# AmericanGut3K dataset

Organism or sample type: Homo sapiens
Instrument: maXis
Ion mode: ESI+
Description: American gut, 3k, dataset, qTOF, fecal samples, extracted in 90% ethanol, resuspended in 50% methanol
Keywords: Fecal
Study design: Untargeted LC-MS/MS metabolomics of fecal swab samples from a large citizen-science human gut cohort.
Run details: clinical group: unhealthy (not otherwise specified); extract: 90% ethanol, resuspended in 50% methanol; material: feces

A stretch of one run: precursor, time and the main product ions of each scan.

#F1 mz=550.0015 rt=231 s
89.0572 (0.78), 130.0608 (0.09), 133.0839 (1.00), 146.0878 (0.10), 151.0638 (0.10), 155.1002 (0.35), 157.0542 (0.09), 174.0704 (0.09), 177.1117 (0.66), 178.1146 (0.13), 179.1258 (0.10), 199.1243 (0.18), 221.1380 (0.44), 249.1257 (0.10), 254.1414 (0.12), 266.1659 (0.12), 309.1878 (0.12), 397.2442 (0.09)

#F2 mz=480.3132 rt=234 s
87.0405 (0.03), 89.0569 (0.04), 97.0616 (0.02), 180.1113 (0.03), 335.1573 (0.03), 342.1635 (0.03), 349.1548 (0.02), 382.3440 (0.69), 382.4321 (0.03), 383.3486 (0.24), 384.3581 (0.06), 400.3508 (0.22), 401.3652 (0.06), 410.2073 (0.03), 412.4630 (0.03), 464.1024 (0.02), 478.2869 (0.03), 480.3153 (1.00)

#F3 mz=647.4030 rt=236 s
121.0935 (0.10), 133.0881 (0.11), 157.0956 (0.10), 177.0225 (0.10), 177.1108 (0.09), 197.1194 (0.10), 215.1266 (1.00), 216.1358 (0.13), 246.1398 (0.09), 299.7204 (0.10), 303.1770 (0.11), 347.1554 (0.12), 367.0221 (0.09), 390.2303 (0.12), 463.2501 (0.16), 490.1323 (0.10), 526.1563 (0.10), 645.7043 (0.10)

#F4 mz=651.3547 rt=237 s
155.1024 (0.05), 168.1065 (0.06), 174.9345 (0.06), 179.1384 (0.06), 207.7759 (0.06), 216.1342 (0.06), 239.0828 (0.05), 242.2977 (0.05), 296.1182 (0.05), 316.1722 (0.06), 331.1240 (0.05), 353.1589 (0.10), 358.0974 (0.05), 389.9745 (0.05), 567.1776 (0.05), 649.2477 (0.06), 649.3173 (0.11), 651.3574 (1.00)

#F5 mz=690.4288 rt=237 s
133.0778 (0.08), 160.9734 (0.06), 195.0677 (0.06), 197.1132 (0.08), 215.1275 (0.99), 216.1299 (0.12), 259.1580 (0.14), 287.2628 (0.07), 303.1765 (0.25), 304.1750 (0.07), 347.2093 (0.15), 491.2978 (0.06), 537.0620 (0.08), 537.1578 (0.07), 673.2184 (0.09), 673.4023 (0.15), 674.4220 (0.12), 690.4302 (1.00)

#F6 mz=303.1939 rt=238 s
119.0844 (0.07), 133.1030 (0.07), 143.0854 (0.07), 159.1162 (0.07), 161.0971 (0.10), 161.1303 (0.06), 162.1028 (0.06), 169.1002 (0.14), 199.1441 (0.07), 213.1228 (0.07), 224.1531 (0.09), 227.1355 (0.10), 241.1595 (0.11), 243.1647 (0.07), 244.1795 (0.08), 267.1733 (0.09), 285.1873 (0.10), 303.1958 (1.00)

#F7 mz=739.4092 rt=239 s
87.0318 (0.02), 161.1248 (0.02), 180.1018 (0.03), 215.1233 (0.04), 216.1292 (0.04), 241.1412 (0.03), 243.1503 (0.03), 324.1728 (0.02), 439.2977 (0.02), 532.3010 (0.03), 551.3414 (0.02), 553.1097 (0.02), 642.0419 (0.03), 662.2489 (0.03), 676.8650 (0.02), 686.3643 (0.02), 716.9955 (0.02), 739.4136 (1.00)

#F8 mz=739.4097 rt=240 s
89.0578 (0.03), 133.0848 (0.03), 153.0385 (0.02), 178.1160 (0.02), 180.0972 (0.02), 215.1204 (0.02), 295.1588 (0.03), 419.3755 (0.04), 427.2381 (0.02), 437.2426 (0.02), 474.9997 (0.02), 499.2948 (0.02), 610.9088 (0.02), 616.0621 (0.02), 676.8003 (0.02), 735.4708 (0.04), 736.4578 (0.06), 739.4108 (1.00)

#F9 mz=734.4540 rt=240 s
89.0574 (0.15), 107.0711 (0.15), 125.0954 (0.15), 136.9682 (0.14), 171.1017 (0.23), 199.1240 (0.14), 215.1286 (0.90), 259.1498 (0.29), 285.1712 (0.13), 347.1884 (0.17), 377.0109 (0.12), 407.1383 (0.13), 472.1719 (0.14), 510.9052 (0.13), 563.0656 (0.12), 672.9420 (0.16), 731.3592 (0.16), 734.4551 (1.00)

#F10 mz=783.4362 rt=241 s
132.0697 (0.03), 133.0876 (0.05), 173.1228 (0.03), 187.1059 (0.03), 215.1336 (0.08), 307.0959 (0.04), 316.6939 (0.03), 384.9464 (0.03), 425.2343 (0.03), 439.1522 (0.03), 489.1579 (0.03), 567.7186 (0.04), 599.9092 (0.03), 623.8617 (0.04), 751.1143 (0.03), 780.3895 (0.03), 781.1251 (0.03), 783.4360 (1.00)

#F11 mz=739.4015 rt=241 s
133.0814 (0.11), 157.0995 (0.07), 241.0538 (0.07), 257.9590 (0.08), 281.0062 (0.09), 282.0957 (0.06), 372.1239 (0.08), 411.1020 (0.08), 419.0485 (0.12), 439.1911 (0.09), 481.1029 (0.06), 535.9293 (0.10), 556.0577 (0.07), 669.7899 (0.10), 692.7369 (0.07), 733.2154 (0.10), 735.6804 (0.09), 739.4115 (1.00)

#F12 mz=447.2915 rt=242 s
161.1312 (0.05), 428.3148 (0.93), 429.3204 (0.40), 430.3262 (0.06), 445.2166 (0.04), 447.2946 (1.00)

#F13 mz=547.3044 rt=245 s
87.0416 (0.19), 89.0586 (0.30), 111.0703 (0.09), 133.0823 (0.20), 175.0423 (0.10), 177.1125 (0.12), 199.1256 (0.12), 215.1152 (0.10), 239.1544 (0.09), 247.1254 (0.11), 267.1404 (0.10), 283.1646 (0.10), 397.2434 (0.11), 469.2443 (0.10), 521.7567 (0.11), 523.2403 (0.10), 545.3555 (0.12), 547.3058 (1.00)

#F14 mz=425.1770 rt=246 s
117.0895 (0.25), 121.0751 (0.10), 163.1133 (0.17), 175.1309 (0.26), 181.1214 (0.14), 185.0915 (0.11), 219.1769 (0.11), 235.1416 (0.11), 253.7756 (0.12), 273.2249 (0.10), 283.1501 (0.18), 307.1530 (0.15), 316.9506 (0.10), 324.1279 (0.13), 365.1618 (0.26), 389.2471 (0.12), 406.3037 (0.13), 425.1765 (1.00)

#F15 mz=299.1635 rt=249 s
79.0552 (0.08), 81.0685 (0.12), 115.0497 (0.08), 121.0639 (0.53), 123.0807 (0.20), 132.1036 (0.09), 135.0822 (0.49), 147.0829 (0.08), 159.0779 (0.17), 165.0939 (0.14), 173.0985 (0.33), 199.1131 (0.08), 259.1618 (0.08), 263.1378 (0.09), 281.1537 (0.21), 282.1563 (0.14), 297.1318 (0.09), 299.1609 (1.00)

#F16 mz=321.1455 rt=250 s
97.9753 (0.04), 124.0804 (0.03), 168.0930 (0.03), 181.1009 (0.04), 186.1815 (0.02), 197.1321 (0.04), 204.1429 (0.03), 214.1674 (0.03), 229.1644 (0.03), 234.8759 (0.03), 237.1576 (0.04), 246.1994 (0.04), 255.1739 (0.05), 273.1824 (0.15), 274.1838 (0.04), 294.1232 (0.03), 319.1703 (0.03), 321.1439 (1.00)

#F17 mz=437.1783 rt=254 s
117.0680 (0.04), 131.0810 (0.05), 133.1028 (0.03), 175.1105 (0.11), 203.1457 (0.03), 235.1329 (0.37), 236.1374 (0.06), 237.1459 (0.04), 317.1333 (0.08), 340.1615 (0.03), 365.0312 (0.03), 377.1553 (0.29), 378.1548 (0.06), 383.2722 (0.03), 395.1425 (0.04), 420.2660 (0.04), 426.1450 (0.03), 437.1783 (1.00)

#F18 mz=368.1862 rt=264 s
116.0650 (0.10), 119.0872 (0.08), 120.0385 (0.07), 132.0121 (0.07), 132.0888 (0.08), 135.1181 (0.12), 155.0776 (0.07), 161.1294 (0.07), 184.1132 (0.08), 192.0291 (0.12), 203.1078 (0.07), 255.1578 (0.09), 262.1696 (0.09), 274.1879 (0.08), 307.1504 (0.14), 308.1729 (0.08), 322.1486 (0.09), 368.1891 (1.00)

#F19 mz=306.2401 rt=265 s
80.0455 (0.51), 81.0692 (0.95), 95.0452 (0.53), 101.0595 (0.74), 125.1341 (0.58), 164.0103 (0.56), 169.0123 (0.49), 172.0412 (0.60), 184.1241 (0.56), 235.0257 (1.00), 240.8772 (0.81), 250.1795 (0.44), 251.0321 (0.53), 260.9799 (0.58), 265.1304 (0.81), 281.1956 (0.56), 281.9898 (0.49), 284.0318 (0.74)

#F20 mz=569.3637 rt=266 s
117.0895 (0.06), 121.0623 (0.31), 122.0669 (0.07), 147.0826 (0.07), 151.1109 (0.07), 159.1171 (0.08), 163.0420 (0.06), 267.1759 (0.14), 281.0327 (0.07), 281.1777 (0.07), 285.1834 (1.00), 286.1914 (0.24), 470.2704 (0.06), 507.0338 (0.07), 529.2834 (0.07), 535.3119 (0.06), 543.2887 (0.08), 561.6398 (0.06)

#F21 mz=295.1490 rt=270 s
97.0981 (0.07), 107.0840 (0.10), 123.0621 (0.06), 131.0836 (0.10), 148.0850 (0.07), 149.1292 (0.08), 153.1189 (0.18), 171.1379 (0.08), 173.1193 (0.06), 177.0921 (0.06), 217.0781 (0.10), 229.0991 (0.10), 235.1346 (0.11), 239.1464 (0.06), 259.1089 (0.07), 264.1113 (0.10), 293.1629 (0.11), 295.1458 (1.00)

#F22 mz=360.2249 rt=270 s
121.0637 (0.08), 121.1016 (0.08), 133.0971 (0.10), 155.0865 (0.08), 171.1141 (0.08), 185.1319 (0.06), 199.1535 (0.06), 211.1453 (0.06), 213.1620 (0.09), 253.1956 (0.10), 255.1767 (0.18), 271.2062 (0.25), 295.2032 (0.47), 296.2086 (0.23), 313.2150 (1.00), 314.2186 (0.23), 341.2115 (0.98), 342.2180 (0.22)

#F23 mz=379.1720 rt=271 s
93.0667 (0.07), 121.0981 (0.16), 163.1474 (0.06), 195.1199 (0.08), 199.1058 (0.14), 205.1046 (0.07), 223.9375 (0.08), 245.1156 (0.07), 245.1905 (0.07), 278.1185 (0.06), 301.2017 (0.08), 302.1819 (0.07), 313.2145 (0.07), 319.1491 (0.15), 361.2852 (0.13), 364.3065 (0.09), 373.9781 (0.07), 379.1732 (1.00)

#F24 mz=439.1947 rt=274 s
81.0548 (0.09), 96.0523 (0.09), 119.0859 (0.09), 149.1047 (0.08), 155.0612 (0.10), 160.1216 (0.08), 169.1079 (0.11), 175.1485 (0.09), 221.1953 (0.09), 249.0289 (0.09), 319.1119 (0.10), 319.1458 (0.21), 320.1594 (0.14), 379.1685 (0.22), 388.2705 (0.11), 401.3604 (0.10), 437.2968 (0.09), 439.1954 (1.00)

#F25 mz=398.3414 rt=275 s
115.9599 (0.03), 133.9680 (0.01), 135.0764 (0.01), 143.0860 (0.01), 198.1339 (0.01), 281.1429 (0.01), 305.2641 (0.01), 314.9859 (0.01), 317.0763 (0.01), 321.2719 (0.01), 356.9952 (0.01), 361.2328 (0.01), 365.1113 (0.01), 366.9979 (0.02), 376.8645 (0.01), 377.0044 (0.03), 396.3256 (0.03), 398.3423 (1.00)

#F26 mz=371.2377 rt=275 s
93.0667 (0.11), 124.0752 (0.09), 133.0969 (0.21), 149.0819 (0.10), 170.0947 (0.09), 177.1225 (0.13), 194.0103 (0.10), 216.8712 (0.09), 220.1454 (0.10), 242.9990 (0.14), 286.9767 (0.09), 287.2025 (0.18), 329.0018 (0.12), 331.0992 (0.10), 359.3805 (0.16), 369.1937 (0.12), 369.2881 (0.16), 371.2423 (1.00)

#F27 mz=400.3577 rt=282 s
257.2056 (0.03), 268.8548 (0.02), 271.2105 (0.03), 398.3430 (0.69), 400.3575 (1.00)

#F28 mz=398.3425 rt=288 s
133.1529 (0.02), 133.9674 (0.02), 136.1559 (0.01), 197.1080 (0.01), 209.0970 (0.02), 235.0064 (0.01), 243.0860 (0.01), 311.9452 (0.02), 336.7123 (0.01), 341.1930 (0.01), 366.9924 (0.01), 377.0160 (0.01), 381.2687 (0.01), 389.0710 (0.01), 395.0093 (0.01), 396.1628 (0.02), 396.3248 (0.02), 398.3417 (1.00)

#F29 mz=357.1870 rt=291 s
120.9272 (0.04), 121.0616 (0.04), 122.1008 (0.04), 123.9591 (0.04), 145.0638 (0.04), 187.0588 (0.05), 193.1131 (0.04), 213.1610 (0.05), 297.2289 (0.05), 301.2136 (0.04), 309.0739 (0.05), 313.1540 (0.04), 314.1529 (0.04), 341.2519 (0.05), 355.1397 (0.04), 355.1802 (0.07), 355.2291 (0.04), 357.1904 (1.00)

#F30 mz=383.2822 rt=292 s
133.0809 (0.04), 171.1365 (1.00), 172.1376 (0.11), 173.1413 (0.03), 365.2508 (0.04)

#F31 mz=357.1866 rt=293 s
86.0927 (0.05), 95.0830 (0.06), 96.0872 (0.04), 137.0909 (0.05), 147.1125 (0.04), 149.1322 (0.05), 159.0064 (0.04), 175.1408 (0.05), 195.0900 (0.07), 201.1271 (0.05), 239.8722 (0.06), 251.0665 (0.05), 251.1382 (0.06), 300.1783 (0.05), 333.9578 (0.06), 355.1256 (0.05), 355.2151 (0.10), 357.1865 (1.00)

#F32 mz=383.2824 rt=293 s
89.0593 (0.04), 145.0974 (0.03), 171.1373 (1.00), 172.1402 (0.11), 173.1440 (0.03), 365.2527 (0.18)

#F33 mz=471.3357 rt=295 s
89.0584 (0.05), 133.0854 (0.03), 171.1372 (1.00), 172.1396 (0.10), 453.3060 (0.16), 454.3050 (0.04)

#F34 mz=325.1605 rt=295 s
83.0116 (0.04), 98.9832 (0.14), 121.9662 (0.05), 164.9803 (0.08), 167.1850 (0.04), 171.1329 (0.07), 205.1137 (0.08), 208.8675 (0.05), 217.0779 (0.04), 244.1381 (0.04), 247.0604 (0.05), 261.7515 (0.05), 263.1563 (0.05), 265.1352 (0.12), 267.1458 (0.06), 289.2101 (0.04), 323.1865 (0.17), 325.1622 (1.00)

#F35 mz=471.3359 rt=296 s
133.0853 (0.04), 171.1366 (1.00), 172.1405 (0.09), 453.3043 (0.16), 454.3048 (0.04)

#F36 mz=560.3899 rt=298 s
89.0583 (0.05), 133.0846 (0.05), 171.1367 (1.00), 172.1405 (0.11), 541.3561 (0.17), 542.3649 (0.05), 558.3853 (0.38)

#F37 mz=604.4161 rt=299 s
89.0582 (0.07), 133.0839 (0.05), 171.1368 (1.00), 172.1407 (0.11), 585.3846 (0.13), 586.3891 (0.04), 602.4113 (0.50)

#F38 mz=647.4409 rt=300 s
89.0569 (0.05), 133.0845 (0.08), 171.1368 (1.00), 172.1404 (0.11), 629.4132 (0.13), 630.4146 (0.03), 647.4406 (0.20)

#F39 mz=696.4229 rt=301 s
171.1367 (0.02), 551.3038 (0.05), 696.4213 (1.00)

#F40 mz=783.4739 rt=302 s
89.0686 (0.01), 133.0856 (0.01), 171.1362 (0.07), 172.1396 (0.03), 251.1293 (0.01), 279.1716 (0.01), 357.2712 (0.01), 391.1114 (0.01), 397.1747 (0.01), 481.2019 (0.01), 541.2706 (0.01), 639.3447 (0.01), 763.4902 (0.01), 779.5176 (0.06), 780.5222 (0.05), 781.3200 (0.02), 781.5123 (0.01), 783.4721 (1.00)

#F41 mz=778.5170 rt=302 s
89.0586 (0.05), 127.1112 (0.04), 133.0835 (0.11), 171.1367 (1.00), 172.1403 (0.11), 177.1088 (0.03), 761.4956 (0.05), 778.5210 (0.69)

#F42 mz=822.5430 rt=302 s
89.0570 (0.09), 117.0902 (0.03), 133.0829 (0.12), 141.1422 (0.03), 171.1364 (1.00), 172.1404 (0.09), 177.1110 (0.09), 215.1595 (0.05), 628.3943 (0.03), 683.3814 (0.05), 781.2148 (0.03), 822.5449 (0.62)

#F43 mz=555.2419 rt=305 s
117.0680 (0.03), 131.0841 (0.04), 145.0988 (0.04), 171.1397 (0.06), 173.1293 (0.18), 174.1317 (0.04), 231.1710 (0.06), 233.1529 (0.05), 313.1715 (0.05), 374.1958 (0.04), 375.1744 (0.05), 433.2232 (0.06), 493.2376 (0.06), 494.2466 (0.06), 495.2203 (0.19), 552.2551 (0.04), 553.2598 (0.59), 555.2429 (1.00)

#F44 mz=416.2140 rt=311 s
111.0397 (0.04), 119.0836 (1.00), 120.0885 (0.18), 131.0880 (0.04), 135.0772 (0.22), 175.1440 (0.04), 229.1620 (0.04), 391.1395 (0.04)

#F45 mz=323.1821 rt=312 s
85.0256 (0.07), 123.1193 (0.06), 133.0498 (0.06), 143.0874 (0.06), 147.1173 (0.08), 155.0282 (0.18), 163.1475 (0.08), 171.1231 (0.10), 173.0886 (0.07), 179.1431 (0.06), 181.1591 (0.09), 204.1415 (0.07), 211.1524 (0.08), 277.1398 (0.16), 285.1675 (0.11), 321.1634 (0.08), 321.2551 (0.07), 323.1832 (1.00)

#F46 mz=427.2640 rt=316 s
155.0059 (0.03), 198.0496 (0.04), 211.2096 (0.03), 216.0630 (0.05), 254.2473 (0.11), 255.2457 (0.03), 285.1992 (0.03), 285.2427 (1.00), 286.2434 (0.26), 365.2032 (0.07), 366.2118 (0.05), 408.2539 (0.23), 409.2551 (0.04), 425.2480 (0.03), 427.2622 (0.07)

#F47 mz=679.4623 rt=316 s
138.0569 (0.02), 172.1152 (0.02), 189.0950 (0.03), 201.1557 (0.02), 213.9132 (0.02), 273.0665 (0.02), 335.1642 (0.03), 355.1258 (0.03), 357.1440 (0.03), 387.1415 (0.04), 411.2106 (0.02), 464.2832 (0.02), 559.2773 (0.02), 661.4914 (0.02), 676.5259 (0.03), 677.4043 (0.03), 677.4466 (0.03), 679.4612 (1.00)

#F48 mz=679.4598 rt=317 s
117.0904 (0.04), 150.1102 (0.02), 163.1519 (0.02), 171.1328 (0.02), 210.1141 (0.03), 291.2184 (0.02), 335.1560 (0.02), 357.1425 (0.03), 367.2140 (0.03), 371.1736 (0.02), 374.1520 (0.03), 425.1822 (0.02), 439.2274 (0.03), 481.3011 (0.02), 502.2524 (0.03), 562.2655 (0.02), 599.3093 (0.03), 679.4626 (1.00)

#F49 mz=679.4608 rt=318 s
88.0507 (0.03), 95.0472 (0.03), 113.0641 (0.05), 163.1060 (0.03), 215.0775 (0.03), 239.0739 (0.04), 239.0947 (0.04), 277.0952 (0.03), 312.0240 (0.04), 339.2453 (0.04), 357.1591 (0.04), 368.9675 (0.04), 369.1495 (0.04), 370.1557 (0.04), 501.2653 (0.06), 677.2998 (0.03), 677.4194 (0.04), 679.4616 (1.00)

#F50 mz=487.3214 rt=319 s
121.0956 (0.08), 135.1175 (0.09), 159.1132 (0.08), 247.1708 (0.08), 249.1862 (0.08), 258.9891 (0.08), 353.2317 (0.10), 363.0688 (0.07), 386.7378 (0.09), 413.2444 (0.11), 421.1307 (0.11), 426.1266 (0.09), 442.1545 (0.09), 442.1886 (0.13), 444.1528 (0.13), 461.1930 (0.08), 485.3200 (0.10), 487.3234 (1.00)

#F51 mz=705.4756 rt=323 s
129.0680 (0.05), 149.1318 (0.06), 151.1105 (0.04), 161.1325 (0.08), 203.1802 (0.06), 215.1805 (0.09), 247.1636 (0.10), 248.1682 (0.05), 267.2123 (0.04), 301.2122 (0.05), 339.2689 (0.09), 355.2528 (0.05), 357.1446 (0.05), 357.2778 (1.00), 358.2787 (0.15), 375.2853 (0.05), 405.1567 (0.06), 681.3083 (0.11)

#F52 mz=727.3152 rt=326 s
133.0829 (0.12), 151.1101 (0.13), 157.1050 (0.09), 166.0811 (0.11), 194.1146 (0.12), 225.1654 (0.35), 283.2070 (0.16), 285.1777 (0.10), 499.0549 (0.11), 545.2789 (0.17), 547.2568 (0.10), 605.2961 (0.15), 607.2689 (0.20), 665.3162 (0.21), 667.2942 (0.20), 703.3329 (0.11), 725.3378 (0.87), 727.3183 (1.00)

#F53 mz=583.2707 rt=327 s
117.0714 (0.04), 131.0857 (0.08), 145.1084 (0.05), 172.1363 (0.05), 201.1639 (0.05), 205.9920 (0.05), 210.1167 (0.05), 261.1810 (0.06), 342.7379 (0.06), 349.1388 (0.06), 403.2099 (0.12), 463.2284 (0.12), 521.2690 (0.15), 523.2535 (0.30), 524.2608 (0.08), 558.0039 (0.04), 581.2881 (0.34), 583.2748 (1.00)

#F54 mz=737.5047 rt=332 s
269.2065 (0.04), 283.1955 (0.02), 363.2566 (0.03), 371.1688 (0.04), 481.2422 (0.03), 491.2841 (0.03), 493.7568 (0.04), 499.2262 (0.03), 573.8223 (0.04), 613.3373 (0.03), 657.3008 (0.02), 679.3002 (0.03), 681.3417 (0.05), 695.3260 (0.02), 733.4579 (0.03), 734.5658 (0.03), 735.3378 (0.03), 737.5021 (1.00)

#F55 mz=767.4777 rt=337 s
89.0555 (0.01), 133.0840 (0.01), 199.1679 (0.05), 200.1725 (0.04), 595.3272 (0.01), 763.4291 (0.01), 763.5338 (0.03), 764.5252 (0.02), 765.5179 (0.01), 767.4769 (1.00)

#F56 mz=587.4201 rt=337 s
89.0583 (0.04), 133.0847 (0.04), 199.1683 (1.00), 200.1721 (0.14), 569.3900 (0.16), 570.3909 (0.04), 587.4212 (0.14)

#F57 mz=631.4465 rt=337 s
89.0581 (0.05), 133.0843 (0.07), 199.1683 (1.00), 200.1704 (0.13), 613.4143 (0.11), 614.4228 (0.04), 631.4455 (0.13)

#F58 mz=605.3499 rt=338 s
103.0357 (0.02), 121.0637 (0.01), 133.0841 (0.01), 139.0710 (0.01), 149.0588 (0.01), 200.1693 (0.03), 227.2046 (0.02), 288.7292 (0.02), 295.6912 (0.01), 392.7249 (0.01), 407.1886 (0.02), 451.2256 (0.01), 452.2268 (0.01), 547.3483 (0.07), 548.3110 (0.01), 602.0634 (0.01), 602.3049 (0.01), 605.3524 (1.00)

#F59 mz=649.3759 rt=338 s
199.1710 (0.03), 200.1714 (0.03), 257.0142 (0.02), 278.1644 (0.02), 287.1965 (0.02), 327.1926 (0.04), 495.2540 (0.02), 517.2922 (0.02), 525.2932 (0.03), 584.3564 (0.02), 587.3008 (0.03), 591.3661 (0.06), 592.3786 (0.02), 629.4240 (0.02), 635.3918 (0.03), 646.4337 (0.03), 647.3964 (0.02), 649.3773 (1.00)

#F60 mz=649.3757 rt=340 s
117.0693 (0.10), 131.0818 (0.08), 145.0975 (0.07), 169.0848 (0.07), 171.1391 (0.08), 199.1684 (0.08), 211.0339 (0.08), 227.1833 (0.10), 228.1809 (0.07), 287.2038 (0.07), 345.2122 (0.21), 393.2355 (0.08), 407.2357 (0.08), 517.2747 (0.07), 527.3103 (0.06), 593.2623 (0.13), 647.4269 (0.22), 649.3799 (1.00)

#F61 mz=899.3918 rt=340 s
87.0434 (0.29), 117.0672 (0.26), 163.1100 (0.20), 183.1136 (0.28), 193.1983 (0.30), 224.0927 (0.23), 277.1924 (0.25), 337.2213 (0.29), 353.2493 (0.20), 652.2260 (0.21), 690.3629 (0.21), 779.3629 (0.34), 811.2018 (0.21), 837.3810 (0.39), 839.3766 (0.28), 840.3781 (0.24), 897.4094 (0.59), 899.3959 (1.00)

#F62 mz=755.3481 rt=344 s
131.0848 (0.10), 253.1828 (0.08), 313.2183 (0.08), 395.2224 (0.08), 453.2553 (0.08), 455.2603 (0.08), 573.3129 (0.07), 574.2938 (0.08), 576.2848 (0.09), 633.3210 (0.17), 635.2969 (0.13), 667.4642 (0.08), 693.3451 (0.24), 695.3328 (0.26), 696.3168 (0.17), 753.3724 (0.60), 753.4929 (0.08), 755.3498 (1.00)

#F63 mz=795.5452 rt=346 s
121.0650 (0.07), 141.0770 (0.05), 197.0773 (0.07), 211.0304 (0.06), 226.1012 (0.05), 262.1246 (0.07), 281.1599 (0.06), 443.1832 (0.06), 454.2948 (0.08), 485.3050 (0.07), 615.3118 (0.06), 627.8914 (0.06), 707.4495 (0.07), 768.3129 (0.06), 792.6013 (0.08), 793.4437 (0.06), 793.4971 (0.16), 795.5493 (1.00)

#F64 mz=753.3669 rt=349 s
157.1013 (0.09), 159.1154 (0.08), 171.1333 (0.16), 215.1291 (0.13), 253.1906 (0.08), 311.2393 (0.07), 454.3008 (0.10), 455.2439 (0.08), 513.2828 (0.20), 633.3162 (0.11), 635.2984 (0.07), 693.3656 (0.08), 694.3446 (0.13), 695.3290 (0.25), 746.4244 (0.07), 750.4691 (0.08), 751.3847 (0.27), 753.3694 (1.00)

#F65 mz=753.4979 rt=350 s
93.0023 (0.05), 157.0993 (0.06), 199.1491 (0.11), 211.1476 (0.05), 253.1969 (0.13), 254.1960 (0.09), 434.2728 (0.06), 455.2450 (0.12), 673.3508 (0.10), 693.3544 (0.09), 694.3511 (0.07), 695.3267 (0.11), 696.3577 (0.06), 749.4764 (0.06), 749.5479 (0.06), 750.5388 (0.06), 751.3967 (0.10), 753.4984 (1.00)

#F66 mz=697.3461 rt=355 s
133.0884 (0.17), 144.1115 (0.08), 199.1338 (0.09), 256.2144 (0.10), 517.2729 (0.09), 518.2720 (0.10), 575.3153 (0.10), 636.3425 (0.11), 637.3109 (0.16), 693.3570 (0.10), 693.4198 (0.16), 693.4517 (0.15), 694.3676 (0.11), 694.4516 (0.19), 695.3024 (0.15), 695.3605 (0.69), 695.4484 (0.19), 697.3436 (1.00)

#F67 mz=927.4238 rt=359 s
363.2692 (0.11), 507.2669 (0.10), 565.3091 (0.15), 625.3299 (0.10), 627.3164 (0.14), 685.3543 (0.20), 687.3305 (0.10), 747.3609 (0.10), 807.4108 (0.11), 826.5679 (0.14), 827.5795 (0.09), 863.4246 (0.09), 865.4184 (0.28), 867.3873 (0.15), 867.4263 (0.11), 868.4175 (0.12), 925.4502 (1.00), 927.4268 (0.92)

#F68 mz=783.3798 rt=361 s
133.0827 (0.20), 171.1296 (0.18), 177.1180 (0.17), 221.1452 (0.13), 283.2131 (0.15), 412.7487 (0.16), 423.2533 (0.21), 483.2668 (0.22), 543.3005 (0.12), 601.3364 (0.16), 603.3025 (0.14), 661.3474 (0.17), 721.3703 (0.27), 722.3962 (0.14), 723.3680 (0.37), 724.3792 (0.21), 781.3842 (0.91), 783.3754 (1.00)

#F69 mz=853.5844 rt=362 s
87.0398 (0.05), 433.2262 (0.04), 487.1762 (0.04), 520.2476 (0.04), 533.8322 (0.04), 645.7101 (0.04), 723.7405 (0.05), 736.3828 (0.04), 747.1292 (0.04), 775.4113 (0.04), 793.3568 (0.05), 794.3679 (0.05), 795.4171 (0.04), 849.5829 (0.06), 850.5493 (0.06), 851.4064 (0.09), 851.5943 (0.04), 853.5883 (1.00)

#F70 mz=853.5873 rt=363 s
117.0905 (0.04), 147.1131 (0.04), 217.1300 (0.03), 227.1935 (0.04), 307.1104 (0.03), 495.2686 (0.05), 496.1545 (0.03), 589.3436 (0.03), 595.3456 (0.03), 793.3813 (0.05), 794.4847 (0.03), 801.0292 (0.03), 829.5114 (0.03), 831.4242 (0.03), 849.5602 (0.03), 850.5620 (0.05), 851.4591 (0.03), 853.5914 (1.00)

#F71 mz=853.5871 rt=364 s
165.0746 (0.02), 169.1003 (0.02), 174.0997 (0.02), 194.1241 (0.02), 211.1663 (0.02), 233.0754 (0.03), 385.1773 (0.02), 433.2420 (0.02), 512.2778 (0.03), 553.2983 (0.02), 640.3343 (0.02), 670.8928 (0.02), 672.9036 (0.03), 793.3788 (0.03), 850.5474 (0.03), 850.6313 (0.03), 852.0045 (0.03), 853.5867 (1.00)

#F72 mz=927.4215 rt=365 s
145.1000 (0.05), 147.1103 (0.05), 181.1031 (0.07), 365.2415 (0.05), 385.1810 (0.05), 567.2835 (0.07), 567.3187 (0.06), 625.3502 (0.05), 627.3180 (0.11), 747.3833 (0.07), 748.3862 (0.05), 807.3812 (0.11), 865.4194 (0.08), 867.4010 (0.23), 868.4197 (0.11), 925.4377 (0.49), 925.5417 (0.10), 927.4227 (1.00)

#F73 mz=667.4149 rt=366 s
85.1013 (0.21), 87.0418 (0.28), 89.0574 (0.44), 117.0914 (0.21), 121.0649 (0.20), 133.0844 (0.94), 177.1133 (0.39), 210.1158 (0.25), 221.1354 (0.44), 232.1285 (0.21), 247.2059 (0.27), 291.2333 (0.24), 333.2145 (0.26), 660.0743 (0.24), 661.7329 (0.29), 665.4238 (0.41), 665.7574 (0.38), 667.4097 (1.00)

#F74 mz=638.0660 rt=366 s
85.0990 (0.18), 89.0573 (0.70), 102.0675 (0.21), 121.0620 (0.23), 133.0834 (1.00), 177.1105 (0.45), 210.1112 (0.19), 221.1415 (0.24), 247.2038 (0.32), 291.2268 (0.29), 495.2574 (0.20), 630.7361 (0.23), 632.3881 (0.25), 635.4120 (0.31), 636.0694 (0.30), 636.3472 (0.23), 636.3846 (0.19), 638.0594 (0.39)
